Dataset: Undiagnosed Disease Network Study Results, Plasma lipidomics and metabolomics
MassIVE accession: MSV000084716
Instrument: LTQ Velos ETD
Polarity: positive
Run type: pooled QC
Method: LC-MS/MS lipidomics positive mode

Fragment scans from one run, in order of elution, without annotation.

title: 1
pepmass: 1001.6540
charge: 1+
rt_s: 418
mz: [104.107,125.000,184.073,258.109,464.314,482.323,502.329,520.339]
intensity: [58,3,100,3,9,48,10,49]

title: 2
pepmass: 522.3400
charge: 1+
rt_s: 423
mz: [104.107,105.110,167.980,184.073,185.077,186.078,461.204,504.335,522.345]
intensity: [40,15,6,100,39,27,27,13,26]

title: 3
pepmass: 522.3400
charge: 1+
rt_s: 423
mz: [184.041,185.054,186.060,461.195,502.285,503.470,504.335]
intensity: [15,6,5,21,3,6,100]

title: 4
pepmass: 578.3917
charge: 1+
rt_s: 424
mz: [403.409,421.418,520.336,541.558,542.593,559.469,560.453,561.441]
intensity: [2,2,100,4,2,14,13,5]

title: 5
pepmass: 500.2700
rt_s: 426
mz: [145.998,337.274,439.222,457.232,500.275]
intensity: [2,5,14,100,12]

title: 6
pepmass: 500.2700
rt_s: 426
mz: [377.263,439.176,457.195,482.225]
intensity: [2,100,92,17]

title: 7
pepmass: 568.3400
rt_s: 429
mz: [104.107,146.982,184.073,363.289,375.251,385.271,455.217,456.220,509.264,568.342]
intensity: [4,73,2,31,8,16,82,21,100,56]

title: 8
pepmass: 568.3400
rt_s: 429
mz: [385.309,455.239,456.249,509.277]
intensity: [3,25,9,100]

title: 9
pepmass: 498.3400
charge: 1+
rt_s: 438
mz: [104.107,184.073,185.077,186.078,480.334]
intensity: [4,100,43,31,3]

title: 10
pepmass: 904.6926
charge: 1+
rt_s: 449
mz: [173.054,231.076,233.084,289.066,291.120,347.130,349.109,367.189,405.143,407.309,425.334,463.258,465.253,483.262,523.416,541.393,581.390,599.475,657.438,715.463,885.993,887.546]
intensity: [4,33,8,13,9,12,7,3,6,5,4,3,5,4,3,3,2,3,3,2,2,100]

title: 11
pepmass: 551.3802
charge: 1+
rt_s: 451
mz: [146.982,346.333,368.315,492.307,508.251,551.381]
intensity: [100,59,6,100,3,20]

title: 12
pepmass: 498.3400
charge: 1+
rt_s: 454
mz: [104.107,105.110,125.000,184.073,185.077,186.078,479.333,480.335,498.346]
intensity: [40,12,2,100,36,22,3,7,12]

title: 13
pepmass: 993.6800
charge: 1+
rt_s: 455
mz: [104.107,105.110,125.000,184.073,185.077,186.078,258.110,478.329,479.332,480.335,496.340,497.343,498.346]
intensity: [59,10,2,100,19,6,3,7,10,7,40,59,39]

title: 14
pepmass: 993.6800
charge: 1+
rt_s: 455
mz: [478.372,479.372,480.457,496.401,497.384,498.373,510.405,511.420,512.477,599.486,600.494,601.478]
intensity: [14,17,11,76,100,63,5,8,5,19,36,30]

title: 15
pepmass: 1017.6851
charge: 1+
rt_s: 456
mz: [104.107,125.000,184.073,478.329,496.340,522.355]
intensity: [15,3,100,5,23,5]

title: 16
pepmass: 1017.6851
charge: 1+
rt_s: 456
mz: [478.377,496.370,504.378,510.454,522.377,536.408,624.871,625.501,679.463,958.792]
intensity: [17,97,13,7,100,5,2,34,7,3]

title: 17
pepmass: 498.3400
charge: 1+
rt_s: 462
mz: [104.107,105.110,184.073,185.077,186.078,314.278,315.279,480.334,498.345]
intensity: [44,14,100,40,30,2,2,8,17]

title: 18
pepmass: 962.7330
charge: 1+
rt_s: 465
mz: [231.189,233.167,247.204,289.246,291.168,309.243,347.212,349.311,405.301,407.284,425.375,463.443,465.354,483.404,521.553,523.463,541.492,579.339,581.442,599.527,639.444,657.628,715.500,945.683,946.477]
intensity: [24,15,2,14,10,2,15,6,9,7,4,4,6,5,4,6,2,3,6,3,2,4,2,100,3]

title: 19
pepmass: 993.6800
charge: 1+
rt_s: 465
mz: [104.107,105.110,184.073,185.077,186.078,258.111,459.248,478.328,479.332,480.335,496.340,497.343,498.346,518.322]
intensity: [71,11,100,20,8,3,9,7,11,7,49,69,47,3]

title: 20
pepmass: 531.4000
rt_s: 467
mz: [104.107,105.110,106.111,184.073,185.077,186.078,513.395,531.405]
intensity: [47,15,2,100,35,28,17,63]

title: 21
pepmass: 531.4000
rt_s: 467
mz: [184.037,185.034,186.053,511.410,512.418,513.388]
intensity: [25,10,6,4,43,100]

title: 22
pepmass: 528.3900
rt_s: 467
mz: [104.107,184.073,194.785,261.296,318.791,396.667,510.384,518.288,528.395]
intensity: [46,100,2,2,2,2,10,2,44]

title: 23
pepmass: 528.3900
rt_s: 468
mz: [184.137,510.426,511.438]
intensity: [28,37,100]

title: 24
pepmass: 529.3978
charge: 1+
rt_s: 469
mz: [104.107,105.110,184.073,185.077,347.337,512.392]
intensity: [40,9,100,22,3,12]

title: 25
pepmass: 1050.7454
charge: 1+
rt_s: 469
mz: [104.107,125.000,184.073,258.110,504.345,511.389,522.355,529.399]
intensity: [57,3,100,3,9,10,48,50]

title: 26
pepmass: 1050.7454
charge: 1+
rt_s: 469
mz: [504.371,511.409,522.367,523.433,528.558,529.411,536.381,543.420,625.460,632.519,991.774]
intensity: [15,16,100,2,4,99,7,7,32,31,3]

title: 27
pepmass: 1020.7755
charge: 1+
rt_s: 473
mz: [231.045,233.207,289.229,291.250,347.179,349.254,367.337,405.116,407.325,425.365,463.272,465.454,483.435,521.408,522.370,523.410,541.428,544.406,545.387,581.469,599.427,639.391,657.526,715.565,946.836,959.684,1002.963,1003.792]
intensity: [32,13,24,16,18,12,4,11,11,5,5,8,7,5,4,8,6,4,6,6,7,6,6,5,8,5,25,100]

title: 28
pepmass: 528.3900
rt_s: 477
mz: [104.107,184.073,258.111,345.327,472.126,510.383,528.394]
intensity: [56,100,2,3,4,15,51]

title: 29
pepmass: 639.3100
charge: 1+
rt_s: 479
mz: [337.023,338.027,339.028,393.086,394.089,395.091,471.123,526.183,527.186,582.246,583.249,639.311]
intensity: [3,3,2,4,8,7,3,15,30,24,100,14]

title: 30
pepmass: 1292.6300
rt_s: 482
mz: [637.325,638.673,946.970,974.318,974.921,1011.338,1166.428,1275.730]
intensity: [9,5,8,88,100,4,17,5]

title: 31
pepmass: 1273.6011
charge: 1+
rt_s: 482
mz: [126.073,143.146,170.937,337.023,354.878,365.940,393.084,412.200,469.116,525.177,526.174,581.242,637.135,637.304]
intensity: [2,2,2,4,2,2,7,2,4,35,3,100,2,24]

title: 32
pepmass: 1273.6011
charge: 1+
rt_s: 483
mz: [469.189,525.185,581.244,637.327]
intensity: [2,16,42,100]

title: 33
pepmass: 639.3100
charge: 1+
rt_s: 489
mz: [337.023,338.027,339.029,393.087,394.090,395.091,470.122,471.124,526.183,527.186,582.246,583.249,639.312]
intensity: [3,3,2,4,8,7,2,2,15,29,21,100,13]

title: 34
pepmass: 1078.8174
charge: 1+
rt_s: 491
mz: [231.163,233.166,247.225,249.107,289.160,291.056,347.141,349.176,367.237,405.209,407.208,425.432,465.224,483.430,523.268,541.523,581.500,639.469,657.450,697.486,715.651,755.507,773.563,975.453,993.869,1059.593,1060.938,1061.787]
intensity: [15,13,7,4,34,17,32,11,6,16,17,5,16,9,12,7,11,8,9,4,6,6,4,5,4,8,31,100]

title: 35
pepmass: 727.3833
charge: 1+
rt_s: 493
mz: [130.009,149.124,283.108,313.119,321.044,369.182,454.544,493.296,509.126,525.151,526.165,557.207,581.224,613.269,614.274,669.331,670.337,727.388]
intensity: [2,2,3,6,2,36,2,2,3,4,3,21,2,77,8,100,11,4]

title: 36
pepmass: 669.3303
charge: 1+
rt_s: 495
mz: [181.026,189.031,227.047,245.094,283.109,313.120,339.172,353.187,369.182,383.198,501.144,557.206,613.269,669.332]
intensity: [16,3,3,7,11,28,3,3,98,4,4,55,100,45]

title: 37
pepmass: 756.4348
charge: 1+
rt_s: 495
mz: [181.026,245.093,283.109,313.120,369.182,557.206,613.269,669.331]
intensity: [3,2,4,11,50,26,100,98]

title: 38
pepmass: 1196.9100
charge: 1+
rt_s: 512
mz: [289.114,291.183,292.179,347.254,349.328,405.285,406.098,407.319,465.438,466.411,467.508,484.362,522.466,524.337,542.578,600.437,814.401,890.790,1045.856,1093.343,1111.741,1114.612,1119.426,1122.793,1152.785,1176.338,1178.481,1179.917]
intensity: [17,6,4,11,10,7,4,9,8,5,4,7,5,4,6,4,4,7,4,5,18,6,5,4,7,6,17,100]

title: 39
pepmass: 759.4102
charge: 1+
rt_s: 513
mz: [184.073,189.031,241.062,245.093,301.156,371.201,401.208,677.401,701.357]
intensity: [7,3,9,17,3,2,100,2,12]

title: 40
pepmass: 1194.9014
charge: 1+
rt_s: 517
mz: [231.221,247.202,289.112,291.094,347.312,349.203,367.290,405.290,407.258,425.313,463.247,464.350,465.347,483.483,523.377,541.423,599.529,639.548,755.728,773.587,889.696,1078.826,1109.489,1120.759,1151.479,1164.724,1176.669,1177.817]
intensity: [4,4,26,12,6,21,7,10,11,6,6,4,14,5,13,7,5,3,4,5,5,4,5,11,7,4,23,100]

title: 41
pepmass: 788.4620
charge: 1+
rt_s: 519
mz: [184.073,189.031,241.062,245.094,301.156,371.199,401.208,701.357]
intensity: [7,5,12,21,3,4,100,11]

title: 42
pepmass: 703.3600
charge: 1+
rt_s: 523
mz: [184.130,188.979,241.137,245.101,246.078,372.201,373.239,401.192,402.186,403.219,643.461,644.376,645.461,646.383,647.391,685.341]
intensity: [3,3,2,4,3,4,2,58,100,89,3,2,3,3,10,3]

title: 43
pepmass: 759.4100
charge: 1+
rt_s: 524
mz: [94.022,114.050,184.074,189.031,241.062,245.094,283.264,284.265,301.155,371.199,398.733,401.209,522.388,701.357]
intensity: [2,2,11,3,11,15,16,5,4,5,2,100,2,15]

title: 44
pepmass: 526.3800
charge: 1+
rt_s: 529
mz: [104.107,184.073,185.077,186.078,508.367,526.379]
intensity: [4,100,38,28,4,4]

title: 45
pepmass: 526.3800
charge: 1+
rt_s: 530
mz: [184.085,185.095,186.102,506.440,507.469,508.414]
intensity: [82,36,21,4,21,100]

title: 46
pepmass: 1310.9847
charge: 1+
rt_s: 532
mz: [289.172,291.164,347.291,349.302,367.325,405.274,407.248,425.389,463.241,465.143,483.518,521.438,523.477,541.477,581.402,599.493,639.423,657.529,697.572,755.644,1225.768,1228.676,1236.986,1250.615,1253.279,1266.707,1293.510,1294.146]
intensity: [17,16,18,30,7,24,21,13,12,29,10,7,12,17,12,16,12,9,18,9,7,8,84,7,6,8,68,100]

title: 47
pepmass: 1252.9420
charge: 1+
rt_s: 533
mz: [289.217,291.284,347.133,349.216,465.304,483.451,523.412,541.646,639.598,654.122,657.557,658.439,889.625,946.038,947.965,973.922,974.558,996.238,1149.696,1167.618,1168.512,1170.742,1194.846,1195.941,1228.861,1234.099,1235.120,1236.003]
intensity: [20,24,12,13,11,8,9,7,7,7,8,7,8,9,9,10,19,15,15,30,16,34,18,8,13,11,46,100]

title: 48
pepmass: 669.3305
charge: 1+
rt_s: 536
mz: [181.026,189.031,227.047,245.094,283.109,313.120,339.172,353.188,369.182,383.199,501.144,557.206,613.269,669.332]
intensity: [20,3,3,9,13,32,3,3,100,4,4,56,95,41]

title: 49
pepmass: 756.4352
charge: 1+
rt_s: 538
mz: [181.026,245.094,283.109,313.120,339.173,369.182,383.199,557.206,613.269,669.332]
intensity: [5,4,6,18,3,51,2,43,100,65]

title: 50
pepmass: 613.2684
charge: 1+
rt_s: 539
mz: [175.015,181.026,189.031,227.047,239.047,241.062,245.094,257.057,283.109,297.125,313.120,327.135,369.182,501.143,557.206,613.269]
intensity: [2,10,5,6,3,2,9,2,13,3,100,3,28,8,66,25]

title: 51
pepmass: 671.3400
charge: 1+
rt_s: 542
mz: [128.953,181.026,182.029,183.030,189.031,227.046,228.051,245.093,246.098,283.110,283.263,284.113,284.266,285.115,313.120,314.123,315.125,369.182,370.186,371.189,502.141,503.149,557.203,558.209,559.212,614.270,615.275,671.333]
intensity: [3,29,8,5,4,3,3,5,6,8,19,10,12,5,19,24,15,43,69,61,3,4,4,26,55,25,100,45]
